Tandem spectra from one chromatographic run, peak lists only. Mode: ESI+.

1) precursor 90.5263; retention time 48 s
# mass,relative abundance
88.023,999
79.520,436
79.019,376

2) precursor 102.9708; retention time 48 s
# mass,relative abundance
84.960,999
102.973,433
97.028,112

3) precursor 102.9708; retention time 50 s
# mass,relative abundance
84.959,999
102.970,578

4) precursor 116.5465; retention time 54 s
# mass,relative abundance
87.027,999
105.043,655
114.044,438
103.998,306

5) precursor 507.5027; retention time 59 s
# mass,relative abundance
507.495,999
374.103,265
460.805,244
245.937,205
446.809,200
354.844,198
378.875,190
414.449,184
388.109,177
339.334,176
425.775,172
485.964,170
419.945,160
498.657,156
300.833,155
350.348,155
254.964,153
314.844,144

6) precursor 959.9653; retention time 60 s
# mass,relative abundance
959.958,999
708.686,146
841.615,141
926.637,139
888.657,123
750.004,121
822.591,104
958.039,93
764.590,83
954.184,83
893.753,79
495.303,44
894.064,39

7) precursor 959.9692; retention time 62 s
# mass,relative abundance
959.965,999
701.699,200
901.110,109
934.722,109
942.664,83
958.020,63
800.085,62
950.010,57
922.668,55
864.664,48
829.643,36
767.955,22

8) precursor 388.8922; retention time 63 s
# mass,relative abundance
334.862,999
370.889,752
316.848,747
388.897,693
314.850,639
299.905,607
350.870,607
333.355,603
245.870,536
328.385,531
376.861,459
331.844,437
324.850,423
292.863,419
336.859,419
368.363,410
346.839,378
355.931,364

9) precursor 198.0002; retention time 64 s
# mass,relative abundance
174.981,999
198.000,855
173.992,444
178.977,385
179.087,356
170.970,292
186.063,275
192.989,262
175.994,241
139.996,85

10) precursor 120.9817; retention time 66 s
# mass,relative abundance
84.960,999
120.981,381
102.970,325
85.963,65

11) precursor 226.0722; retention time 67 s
# mass,relative abundance
226.069,999
207.988,318
212.939,279
209.953,254
202.983,197
188.944,168
164.925,165
168.933,158
162.966,141
167.928,52
188.982,42

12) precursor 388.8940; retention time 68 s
# mass,relative abundance
388.898,999
316.853,570
368.888,460
359.251,383
369.890,335
372.899,330
334.852,291
377.884,266
277.693,261
198.930,258
338.915,253
332.858,238
274.900,227
362.894,227
321.204,225
323.849,220
334.883,217
314.835,215

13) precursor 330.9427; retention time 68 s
# mass,relative abundance
312.927,999
294.915,862
276.907,812
258.916,412
314.923,406
224.928,401
295.929,329
300.900,318
329.186,305
289.079,294
269.156,291
287.931,241
277.905,230
285.174,230
240.929,222
269.114,222
315.111,217
284.869,211

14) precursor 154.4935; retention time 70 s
# mass,relative abundance
142.987,999
117.018,659
119.035,500
134.022,500
133.978,490
137.021,450
124.973,395
131.976,327
118.941,277
136.073,254
141.049,54

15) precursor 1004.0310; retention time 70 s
# mass,relative abundance
943.989,999
944.994,244
944.052,184
157.080,145
917.655,130
946.018,122
581.730,106
634.746,99
666.718,99
86.913,98
800.718,74
227.081,71
909.981,71
839.752,65
708.656,61
204.087,59
676.947,53
810.996,52

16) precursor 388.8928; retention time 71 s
# mass,relative abundance
388.895,999
368.884,313
370.881,288
359.249,280
318.862,273
300.902,252
327.860,231
364.910,231
115.086,225
270.878,215
354.895,206
369.879,206
361.936,204
387.282,185
282.884,181
274.911,172
252.903,166
280.945,166

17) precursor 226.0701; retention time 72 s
# mass,relative abundance
226.068,999
182.060,154
190.945,105
156.916,97
207.134,88
217.943,79
207.058,75
204.946,62
184.974,40

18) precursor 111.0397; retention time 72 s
# mass,relative abundance
88.024,999
96.008,700
99.012,608
77.998,548
97.036,456
90.101,451
79.016,434
106.907,174

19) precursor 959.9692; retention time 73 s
# mass,relative abundance
959.963,999
797.373,106
570.247,83
669.644,79
785.577,69
949.980,65
751.312,61
166.028,60
749.793,57
678.993,55
876.671,55
756.239,43
881.979,42
947.441,42
749.673,41
864.321,39
584.772,38
930.637,37

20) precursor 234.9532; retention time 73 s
# mass,relative abundance
234.951,999
216.946,306
198.930,233
207.056,170
189.052,126
209.080,113
182.931,111
216.050,106
167.006,98
212.938,96
215.914,94
181.040,86
179.021,81
225.062,78
207.955,77
219.065,66
211.991,63
217.093,62

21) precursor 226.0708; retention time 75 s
# mass,relative abundance
226.069,999
200.947,138
185.943,127
209.948,126
223.950,123
184.956,117
182.011,99
109.112,96
185.983,96
155.917,87
207.981,79
202.979,62
209.972,61

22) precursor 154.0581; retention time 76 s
# mass,relative abundance
154.058,999
125.001,308
96.996,194
99.000,183
98.064,166
123.002,157
120.029,150
142.987,146
149.981,141
134.945,130

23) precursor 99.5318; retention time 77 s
# mass,relative abundance
97.028,999
88.022,901
79.017,725
97.007,171

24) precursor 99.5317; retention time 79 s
# mass,relative abundance
97.028,999
87.006,318
88.026,237
82.013,108

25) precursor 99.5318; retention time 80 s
# mass,relative abundance
88.024,999
97.027,791
97.007,369
79.020,276
91.029,186
89.021,137

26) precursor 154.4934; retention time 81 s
# mass,relative abundance
133.979,999
142.986,452
132.048,438
127.978,423
138.994,409
136.075,361

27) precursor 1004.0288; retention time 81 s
# mass,relative abundance
943.998,999
157.081,277
944.979,270
697.180,187
622.823,162
922.017,160
733.918,157
322.953,150
658.994,132
944.152,132
945.955,108
789.990,100
821.158,100
763.657,90
605.922,88
677.966,87
256.966,80
870.317,58

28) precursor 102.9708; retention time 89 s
# mass,relative abundance
84.960,999
102.972,770
98.030,216
79.017,155
100.030,148

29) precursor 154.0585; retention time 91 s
# mass,relative abundance
154.056,999
132.045,768
125.002,682
136.072,366
142.984,274
134.989,209
117.947,197
126.007,185
130.016,88

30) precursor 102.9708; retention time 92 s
# mass,relative abundance
84.960,999
79.016,198
88.023,198
97.025,192
82.017,109
94.990,91
97.064,41

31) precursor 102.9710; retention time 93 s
# mass,relative abundance
84.959,999
88.025,312
102.971,282
97.029,203
91.026,197

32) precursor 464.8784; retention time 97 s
# mass,relative abundance
446.858,999
428.848,645
464.874,561
374.815,484
447.864,430
392.841,409
388.906,266
446.896,249
368.892,242
413.738,230
448.852,186
375.851,180
369.891,176
430.861,171
362.825,168
410.843,163
420.357,163
363.837,153

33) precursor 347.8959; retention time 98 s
# mass,relative abundance
299.906,999
255.056,852
311.884,845
243.868,742
339.406,742
222.883,727
294.927,720
300.906,705
327.892,683
339.881,668
250.943,624
310.363,624
235.868,610
243.901,580
281.023,551
328.884,536
307.858,529
332.851,507

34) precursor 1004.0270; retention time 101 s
# mass,relative abundance
943.993,999
945.002,168
229.922,105
586.358,85
413.908,82
946.005,74
728.154,70
766.654,66
945.379,66
431.908,60
988.549,53
965.496,49
941.274,45
770.617,41

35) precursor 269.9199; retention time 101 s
# mass,relative abundance
234.952,999
252.962,909
250.949,350
260.913,327
216.943,322
212.923,223
222.918,181
214.926,147
198.931,139
232.931,128
240.935,128
222.940,113
257.954,110
269.922,110
267.977,108
157.099,102
242.903,99
254.916,99

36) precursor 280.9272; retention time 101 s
# mass,relative abundance
215.890,999
263.107,944
206.883,873
251.906,516
252.910,483
233.901,462
194.023,424
270.920,420
277.935,403
221.923,382
175.932,353
207.056,306
189.043,298
194.906,298
263.901,294
222.923,281
269.932,252
211.957,248

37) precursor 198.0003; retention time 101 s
# mass,relative abundance
197.998,999
95.971,301
174.970,283
191.937,253
174.994,225
156.974,219
194.992,213
188.955,210
95.083,198
158.043,55

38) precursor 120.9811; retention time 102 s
# mass,relative abundance
84.960,999
102.972,271
120.982,270
91.027,52
85.966,47
104.007,40
113.038,37
102.999,35
102.013,31

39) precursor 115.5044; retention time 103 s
# mass,relative abundance
115.503,999
97.999,269

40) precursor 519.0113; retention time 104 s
# mass,relative abundance
507.494,999
508.000,393
399.804,252
418.808,252
403.333,235
294.150,229
416.833,225
508.489,219
373.818,205
499.491,170
504.784,170
474.806,158
468.823,149
388.349,137
452.813,137
471.844,135
506.816,133
438.903,129

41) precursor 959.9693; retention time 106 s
# mass,relative abundance
959.975,999
693.318,102
856.289,76
800.728,75
875.685,65
819.251,64
698.314,61
799.383,56
611.194,55
452.920,49
657.964,43
846.180,42
876.602,40
922.628,37
902.003,37
954.512,37
944.001,32
940.578,31

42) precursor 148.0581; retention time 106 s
# mass,relative abundance
84.959,999
108.957,777
139.050,771
135.972,595
129.962,590
120.024,487
96.054,476
112.977,378
113.037,378
112.962,62

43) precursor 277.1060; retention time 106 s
# mass,relative abundance
277.102,999
266.950,584
230.932,435
234.948,268
249.941,238
257.964,141
194.914,127
212.924,124
275.125,112
250.935,107
269.925,106
267.954,100
235.947,95
236.903,91
243.959,87
247.936,85
259.904,84
248.939,83

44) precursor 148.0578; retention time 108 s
# mass,relative abundance
139.052,999
148.056,502
84.958,340
125.028,291
140.047,164
145.022,138
119.002,82
130.011,46

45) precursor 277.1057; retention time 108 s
# mass,relative abundance
277.106,999
266.955,278
248.942,277
234.953,232
252.963,215
230.930,203
257.972,191
221.926,179
233.895,113
235.948,112
260.910,104
233.073,103
275.107,101
262.097,98
250.935,94
254.966,94
269.922,93
191.019,92

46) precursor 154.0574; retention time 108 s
# mass,relative abundance
125.001,999
113.960,819
119.005,759
141.053,726
133.046,692
136.947,646
133.975,579
118.942,373
119.951,326
132.044,246
130.045,220
124.973,166

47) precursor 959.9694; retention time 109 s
# mass,relative abundance
959.975,999
649.725,95
231.017,85
420.835,74
762.617,71
934.114,66
826.166,64
876.620,59
682.206,52
746.702,48
646.591,46
941.039,46
952.348,24
259.229,17
75.875,16
384.692,16
952.899,10

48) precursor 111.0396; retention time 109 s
# mass,relative abundance
88.023,999
97.029,609
87.006,394
109.013,84
97.078,41

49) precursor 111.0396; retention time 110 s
# mass,relative abundance
88.023,999
79.018,439
96.011,331
90.006,227
91.026,227
100.064,101

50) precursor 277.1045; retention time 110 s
# mass,relative abundance
277.104,999
257.968,914
212.921,884
252.960,489
194.909,413
266.946,410
248.942,357
206.882,339
267.913,310
160.096,307
195.915,292
260.906,274
230.929,271
191.945,268
253.964,262
196.920,256
269.910,256
182.936,242

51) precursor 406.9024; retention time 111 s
# mass,relative abundance
388.891,999
390.885,647
347.904,639
348.865,585
370.886,471
314.850,454
389.905,450
214.915,422
371.869,401
238.875,393
323.852,393
362.887,377
399.886,369
303.826,360
331.817,360
316.820,340
341.870,323
357.726,311

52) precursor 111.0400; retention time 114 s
# mass,relative abundance
97.025,999
96.013,570
88.023,484
91.026,469
92.032,459
87.003,192

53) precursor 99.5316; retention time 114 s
# mass,relative abundance
88.025,999
79.020,370
96.010,302
89.026,264
97.032,253
79.055,38

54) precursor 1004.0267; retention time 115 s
# mass,relative abundance
944.006,999
944.984,239
840.661,154
723.355,142
869.643,127
789.725,122
719.197,109
842.625,104
585.759,102
895.617,99
177.047,91
645.648,74
789.978,65
944.329,62
949.647,49
885.552,41

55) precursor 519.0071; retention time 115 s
# mass,relative abundance
507.502,999
462.917,588
507.993,584
498.490,572
362.844,559
492.526,559
342.403,525
321.925,500
472.266,495
498.320,483
429.108,457
516.523,449
342.920,444
378.864,394
423.123,381
474.302,381
490.821,368
499.004,351

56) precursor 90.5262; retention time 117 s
# mass,relative abundance
88.025,999
79.021,539
79.103,48

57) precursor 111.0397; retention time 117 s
# mass,relative abundance
79.017,999
88.023,973
99.012,782
109.039,147
77.998,62

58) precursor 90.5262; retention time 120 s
# mass,relative abundance
88.023,999
79.018,680
81.221,109

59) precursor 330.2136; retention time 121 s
# mass,relative abundance
312.930,999
294.917,716
313.192,578
313.893,379
295.921,310
314.932,300
258.901,285
293.940,280
310.846,266
286.143,256
286.878,244
247.128,226
307.917,226
261.009,221
161.001,204
145.081,194
323.885,192
220.019,190

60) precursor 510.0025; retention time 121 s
# mass,relative abundance
507.489,999
498.492,656
462.168,371
478.792,359
355.893,334
487.955,334
494.816,319
479.094,310
508.002,291
351.212,279
480.491,273
373.207,267
492.837,260
377.235,254
499.787,254
489.151,251
507.592,248
498.605,242

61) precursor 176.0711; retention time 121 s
# mass,relative abundance
176.069,999
154.055,215
156.975,135
132.044,72
155.977,45
119.092,44
100.990,35
156.053,27
116.973,26
86.020,25
140.957,25
138.967,22
119.001,21
123.039,17

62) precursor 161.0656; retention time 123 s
# mass,relative abundance
161.064,999
139.051,185
126.042,60
84.960,40
148.058,35
102.971,31
104.031,27
143.998,26
100.990,24
125.986,20
117.044,19
138.991,18
134.979,14
98.972,14
113.963,14
124.991,13
127.046,12
143.006,11

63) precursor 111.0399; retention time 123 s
# mass,relative abundance
108.537,999
99.532,969
88.024,911
98.514,303
90.527,259
99.514,200
98.535,84
88.592,58
88.656,56
97.028,56
88.827,50
99.571,44
90.974,33

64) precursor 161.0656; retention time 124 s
# mass,relative abundance
161.065,999
139.051,175
148.057,52
143.997,43
117.037,26
126.043,25
113.035,20
125.986,18
145.019,16
135.033,16
131.968,14
114.000,14
132.968,11
140.059,10
148.975,10
115.076,9
141.966,8
84.960,8

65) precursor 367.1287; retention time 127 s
# mass,relative abundance
321.122,999
277.096,257
322.124,123
233.071,120
251.081,65
207.054,44
189.046,39

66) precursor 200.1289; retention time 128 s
# mass,relative abundance
134.940,999
140.089,740
182.979,703
112.112,681
164.967,666
158.975,637
178.947,614
184.026,562
155.123,496
195.089,466
152.955,400
154.126,392
174.969,392
194.925,289
194.996,163
160.019,155
195.817,155
77.970,133

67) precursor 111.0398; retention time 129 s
# mass,relative abundance
88.021,999
96.009,569
99.015,401
87.002,387
108.884,153

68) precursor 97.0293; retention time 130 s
# mass,relative abundance
78.994,999
79.616,276

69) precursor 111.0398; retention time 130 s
# mass,relative abundance
88.022,999
99.012,851
87.004,599
97.028,476
99.028,392
105.012,210
100.030,199

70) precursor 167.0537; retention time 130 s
# mass,relative abundance
143.998,999
154.996,847
144.037,841
146.037,727
120.978,645
130.965,626
84.962,588
84.976,563
161.976,544
148.975,525
120.088,455
162.003,455
130.950,398
153.049,341

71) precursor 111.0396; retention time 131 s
# mass,relative abundance
97.029,999
99.010,713
87.005,583
109.041,385
88.025,324

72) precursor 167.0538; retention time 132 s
# mass,relative abundance
84.961,999
130.964,959
148.977,687
145.985,504
120.990,450
140.048,424
102.969,321
138.995,317
143.989,268
131.953,259
162.011,210

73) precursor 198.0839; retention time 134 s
# mass,relative abundance
198.084,999
167.068,155
170.965,115
176.073,109
154.057,99
192.990,86
145.055,82
175.013,73
179.099,72
177.075,54
174.972,53
175.030,48
138.961,48
179.023,43
174.992,42
186.931,41
180.207,39
176.974,34

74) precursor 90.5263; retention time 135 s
# mass,relative abundance
79.018,999
88.024,934
83.037,198

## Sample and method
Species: Homo sapiens
MS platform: maXis
Material: facial skin swab
Method: C18 reverse phase, ESI positive, maXis
Extract: ethanol-water 1:1
Clinical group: healthy
Dataset: Shiseido skin samples
Tags: skin, beauty products
Repository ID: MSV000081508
